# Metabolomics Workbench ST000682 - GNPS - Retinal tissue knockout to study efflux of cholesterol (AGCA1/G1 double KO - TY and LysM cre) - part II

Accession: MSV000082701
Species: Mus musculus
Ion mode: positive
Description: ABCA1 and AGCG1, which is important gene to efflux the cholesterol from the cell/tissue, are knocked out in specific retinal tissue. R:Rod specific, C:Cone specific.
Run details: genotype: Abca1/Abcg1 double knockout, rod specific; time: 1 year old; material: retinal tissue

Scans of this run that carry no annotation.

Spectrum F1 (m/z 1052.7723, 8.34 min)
strong (>30%): 834.6769 1052.7693
medium (5-30%): 619.5256 834.5696
weak (<5%): 184.0717

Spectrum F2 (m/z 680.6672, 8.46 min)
strong (>30%): 663.4493 670.6084 671.6106 672.5950
medium (5-30%): 59.0630 387.2909 551.3265 607.3990 630.6154 651.5310 680.6653
weak (<5%): 495.2688

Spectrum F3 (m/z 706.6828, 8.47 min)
strong (>30%): 663.4484 670.6086 671.6072 672.6130 706.6740
medium (5-30%): 59.0634 387.2879 495.2633 551.3267 607.3938 630.6218 672.5585 680.5719 680.6655

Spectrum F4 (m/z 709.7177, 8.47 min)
strong (>30%): 663.4494 670.6098 671.6153 672.6044 706.6788
medium (5-30%): 88.1128 387.2878 495.2676 551.3243 607.3942 630.6109 648.6254 651.5355 671.5509 672.5552 680.4933 680.5896 680.6422 680.6780 706.5336 709.7260
weak (<5%): 387.3046

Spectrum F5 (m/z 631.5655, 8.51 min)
strong (>30%): 262.2532 263.2560 613.6044
medium (5-30%): 203.1794 250.2529 251.2554 264.2684 265.2720 269.2267 280.2631 281.2664 287.2372 361.2754 363.2925 601.6105 629.6078

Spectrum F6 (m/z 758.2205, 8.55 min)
strong (>30%): 758.2213
medium (5-30%): 299.0616 359.0272 429.0877 503.1073
weak (<5%): 149.0447 167.0549 221.0839 225.0424 239.0937 281.0511 285.0090 295.1027 341.0180 344.9764 355.0702 415.0364 741.1964 755.8073

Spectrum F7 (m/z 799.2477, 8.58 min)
strong (>30%): 478.3881 568.5618
medium (5-30%): 284.2940 311.2943 799.2526

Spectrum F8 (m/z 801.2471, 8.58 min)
strong (>30%): 478.3885 568.5673
medium (5-30%): 284.2986 311.2948 391.2863 392.2869 799.2535 799.5292 799.6557 799.7206
weak (<5%): 799.5831

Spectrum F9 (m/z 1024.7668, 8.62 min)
strong (>30%): 974.7565 1024.7664
medium (5-30%): 184.0725

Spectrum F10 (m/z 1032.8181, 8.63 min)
strong (>30%): 974.7574 1024.7708
medium (5-30%): 184.0722

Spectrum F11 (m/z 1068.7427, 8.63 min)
strong (>30%): 974.7568 1024.7681 1068.7406
medium (5-30%): 1009.6660 1032.7991

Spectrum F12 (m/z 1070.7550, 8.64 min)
strong (>30%): 1070.7529
medium (5-30%): 887.6880 1011.6806
weak (<5%): 974.7559 1067.3392 1068.7419

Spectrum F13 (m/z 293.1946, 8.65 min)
strong (>30%): 149.0226 150.0265 151.0275
medium (5-30%): 143.1539 207.0918 281.1645

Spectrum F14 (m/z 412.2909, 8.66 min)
strong (>30%): 149.0223 150.0253 151.0279
medium (5-30%): 88.1139 143.1520 192.0677 206.0890 207.0905 281.1626 293.2102 293.2549 395.2556 412.2861
weak (<5%): 59.0508 293.1788

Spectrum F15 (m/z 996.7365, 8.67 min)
strong (>30%): 788.6141 996.7391
medium (5-30%): 184.0728 579.5332 813.6787 937.6646
weak (<5%): 449.3410 668.6369 694.5386

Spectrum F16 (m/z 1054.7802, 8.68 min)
strong (>30%): 996.7418
medium (5-30%): 579.5361 788.6162 813.6762 937.6673 1054.7775

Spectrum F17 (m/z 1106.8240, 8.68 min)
strong (>30%): 1048.7710 1074.7894
medium (5-30%): 1086.7272 1106.8270

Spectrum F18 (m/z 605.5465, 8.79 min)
strong (>30%): 605.5417
medium (5-30%): 366.2621 380.2767 492.4043
weak (<5%): 149.0216 251.0424 279.0939 279.1121 335.1816 363.1668 391.2903 419.2333 475.2990 492.1731 492.2550 492.2903 492.3275 492.4601 492.5329 603.6160

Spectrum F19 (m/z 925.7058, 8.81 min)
strong (>30%): 647.5577
medium (5-30%): 301.1403 651.5334 792.5571 792.6010 925.7108

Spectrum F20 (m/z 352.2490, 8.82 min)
strong (>30%): 301.1410
medium (5-30%): 74.0977 149.0229

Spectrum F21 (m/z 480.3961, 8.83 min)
strong (>30%): 149.0223 150.0255 301.1406
medium (5-30%): 88.1131 89.1161 151.0281 168.0369 281.1660 352.3581 393.2182 393.2932 480.3933
weak (<5%): 167.0326 205.0814 352.2497

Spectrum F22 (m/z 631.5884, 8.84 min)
strong (>30%): 301.1396 607.5615 631.5847
medium (5-30%): 341.3081 579.2913 579.5289 612.5977
weak (<5%): 625.4343 625.5245

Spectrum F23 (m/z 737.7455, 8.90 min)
strong (>30%): 579.5339 708.6989
medium (5-30%): 632.6334 672.6292 694.5386 737.7441
weak (<5%): 88.1123 708.6230

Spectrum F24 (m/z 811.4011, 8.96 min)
strong (>30%): 647.4579
medium (5-30%): 347.1765 441.2923 811.4020

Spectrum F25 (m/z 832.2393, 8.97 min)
strong (>30%): 832.2396
medium (5-30%): 299.0614 355.0694 647.4581 811.4057 811.6038
weak (<5%): 239.0929 281.0498 285.0089 359.0277 373.0804 415.0336 429.0872 503.1059 577.1260 709.3811 815.2158

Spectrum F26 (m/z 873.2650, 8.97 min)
strong (>30%): 832.2404 873.2674
medium (5-30%): 59.0622 299.0605 355.0690
weak (<5%): 832.5911

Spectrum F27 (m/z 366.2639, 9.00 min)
strong (>30%): 88.1129 301.1416
medium (5-30%): 366.2644

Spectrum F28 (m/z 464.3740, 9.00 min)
strong (>30%): 74.0974 149.0211 301.1403 366.2664 380.2729
medium (5-30%): 74.1092 279.0934 279.1498 366.3600 380.2955 380.3557 464.3755
weak (<5%): 127.0805 195.1251 219.0649 362.2212 365.1524 366.2152

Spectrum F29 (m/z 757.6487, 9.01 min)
strong (>30%): 478.3882
medium (5-30%): 59.0622 301.1359 366.2655 380.2720 757.6519
weak (<5%): 464.3752

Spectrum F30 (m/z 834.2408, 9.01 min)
strong (>30%): 184.0728 760.5817
medium (5-30%): 478.3891 757.6495 834.2305

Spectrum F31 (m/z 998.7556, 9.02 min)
strong (>30%): 760.5834 834.6011 998.7563
medium (5-30%): 184.0723 478.3868 757.6493 834.2293
weak (<5%): 939.6932

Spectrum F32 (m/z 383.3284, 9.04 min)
strong (>30%): 269.2268 301.1415 383.3338
medium (5-30%): 157.1037 173.1314 175.1445 183.1102 184.9657 187.1499 213.1699
weak (<5%): 133.1027 135.1147 145.1008 147.1173 156.0933 159.1197 161.1318 171.1136 184.1232 199.1430 199.1531 214.1735

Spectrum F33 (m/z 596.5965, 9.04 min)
strong (>30%): 269.2267 301.1407 383.3330 596.5986
weak (<5%): 157.1010 311.2888

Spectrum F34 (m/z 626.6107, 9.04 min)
strong (>30%): 301.1409 383.3312 596.6006 626.6161
medium (5-30%): 269.2299 312.3301 327.2502 340.3615
weak (<5%): 213.1643 283.2635 311.2921 383.2399 596.4133

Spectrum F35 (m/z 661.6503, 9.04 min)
strong (>30%): 383.3297 596.6008 626.6117
medium (5-30%): 269.2272 301.1426 346.3362
weak (<5%): 360.3596

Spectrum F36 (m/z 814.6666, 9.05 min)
strong (>30%): 413.2643 626.6094 666.6058 814.6572
medium (5-30%): 197.0816 383.3276 596.6021 629.5416 661.6533 803.5449
weak (<5%): 184.0728 301.1443 661.5504 803.6440

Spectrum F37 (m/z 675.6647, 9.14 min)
strong (>30%): 360.3515 640.6273
medium (5-30%): 642.2849 658.6392 675.6654
weak (<5%): 642.0886

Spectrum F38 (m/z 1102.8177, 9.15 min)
strong (>30%): 640.6295 1102.8220
medium (5-30%): 184.0726 360.3532

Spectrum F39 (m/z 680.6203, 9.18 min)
strong (>30%): 680.6185
medium (5-30%): 678.4532
weak (<5%): 360.3522 607.3867 640.6282 645.6412 663.4513

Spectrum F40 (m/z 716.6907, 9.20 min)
strong (>30%): 59.0628 696.5947 716.6913
weak (<5%): 680.6202

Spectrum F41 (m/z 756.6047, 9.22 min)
strong (>30%): 643.6382 756.6058
medium (5-30%): 355.2508 696.5856 738.5726
weak (<5%): 337.2432 641.6354 678.6832 680.6207 745.7017 745.7410

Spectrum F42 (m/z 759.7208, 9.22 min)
strong (>30%): 643.6340 696.5823 756.6068
medium (5-30%): 355.2511 373.2628 738.5748

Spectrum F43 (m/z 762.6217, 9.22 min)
strong (>30%): 680.6190 756.6066 762.6133
medium (5-30%): 184.0728 355.2519 643.6375 696.5850 702.6031 759.5969

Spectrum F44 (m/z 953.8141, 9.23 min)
strong (>30%): 640.6268 680.6223 762.6127
medium (5-30%): 184.0730 279.1597 643.6367 675.6618 696.5859 702.6030 756.6077 953.8060

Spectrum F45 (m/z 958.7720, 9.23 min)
strong (>30%): 680.6192 958.7719
medium (5-30%): 301.1408 640.6267 675.6627 756.6010 762.6125

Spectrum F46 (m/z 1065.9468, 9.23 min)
strong (>30%): 680.6215
medium (5-30%): 301.1413 391.2837 640.6281 675.6637 958.7711 1065.9446
weak (<5%): 762.6144

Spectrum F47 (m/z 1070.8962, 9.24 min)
strong (>30%): 413.2657 680.6203 1070.8989
medium (5-30%): 391.2843 640.6285 675.6638 958.7729 1065.9459

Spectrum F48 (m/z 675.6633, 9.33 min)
strong (>30%): 640.6263
medium (5-30%): 360.3513 675.6641

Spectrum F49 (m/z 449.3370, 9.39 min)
strong (>30%): 59.0631
medium (5-30%): 366.2664 380.2760 449.3363

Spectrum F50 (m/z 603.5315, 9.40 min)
strong (>30%): 478.3849 603.5308
medium (5-30%): 197.0814 366.2640 380.2834 449.3416
weak (<5%): 265.2510 279.1649

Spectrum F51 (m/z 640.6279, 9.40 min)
strong (>30%): 478.3900 603.5320 640.6258
medium (5-30%): 197.0818 366.2661 449.3394 603.4423
weak (<5%): 380.2733 603.3071

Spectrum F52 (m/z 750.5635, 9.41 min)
strong (>30%): 640.6295 680.6212
medium (5-30%): 478.3882 551.3292 603.4392 603.5363 607.3943 663.4551 750.5613
weak (<5%): 88.1132

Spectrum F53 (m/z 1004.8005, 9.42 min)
strong (>30%): 817.6077 853.6815 1004.8021
medium (5-30%): 184.0719

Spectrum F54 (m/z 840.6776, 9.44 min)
strong (>30%): 439.3790 495.4403 699.4980 712.6462 840.6830
medium (5-30%): 411.3450 467.4100 523.4767 551.4962 579.5307 601.5174 655.5667 699.5727 699.6486

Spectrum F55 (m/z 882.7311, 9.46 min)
strong (>30%): 855.6890 882.7281
medium (5-30%): 88.1130 868.7240
weak (<5%): 868.6038

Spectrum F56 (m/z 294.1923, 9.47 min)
strong (>30%): 159.0155 161.0933 203.1071 261.1044 261.1303
medium (5-30%): 57.0745 59.0507 59.0569 87.0472 101.0577 113.9526 115.0726 119.0797 122.0599 139.9990 158.0121 164.0386 175.1370 195.0215 221.1233 235.0476 277.1749

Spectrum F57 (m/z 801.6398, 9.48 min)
strong (>30%): 184.0727 601.5197 734.5667
medium (5-30%): 801.6431

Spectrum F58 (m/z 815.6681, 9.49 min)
strong (>30%): 601.5216 734.5679 801.6408 815.6771
medium (5-30%): 184.0710 197.0805 219.1726 492.4028 798.6326 801.7234

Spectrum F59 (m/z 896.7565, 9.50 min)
strong (>30%): 833.5916
medium (5-30%): 601.5272 734.5693 801.6288 815.5444 815.6724 815.7224 833.7377
weak (<5%): 801.5620 801.7252

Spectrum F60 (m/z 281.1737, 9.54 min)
strong (>30%): 149.0230 150.0266 151.0282
medium (5-30%): 206.0891 207.0915

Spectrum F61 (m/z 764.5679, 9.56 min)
strong (>30%): 764.5787
medium (5-30%): 150.0263 151.0279 493.4263 519.4438 521.4569 579.5363 623.5033
weak (<5%): 102.1278 149.0228 184.0726 207.0916 281.1660 465.3922 467.4080 491.4077 507.4422 547.4689 549.4809 575.5080 729.7213 747.7321

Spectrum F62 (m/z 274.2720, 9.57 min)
strong (>30%): 130.1590 235.1693 274.2729
medium (5-30%): 163.0758 173.1216 179.1048 218.1190
weak (<5%): 175.1502 235.1189

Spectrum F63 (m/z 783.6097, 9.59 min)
strong (>30%): 478.3882 721.4787 783.6102
medium (5-30%): 721.7211
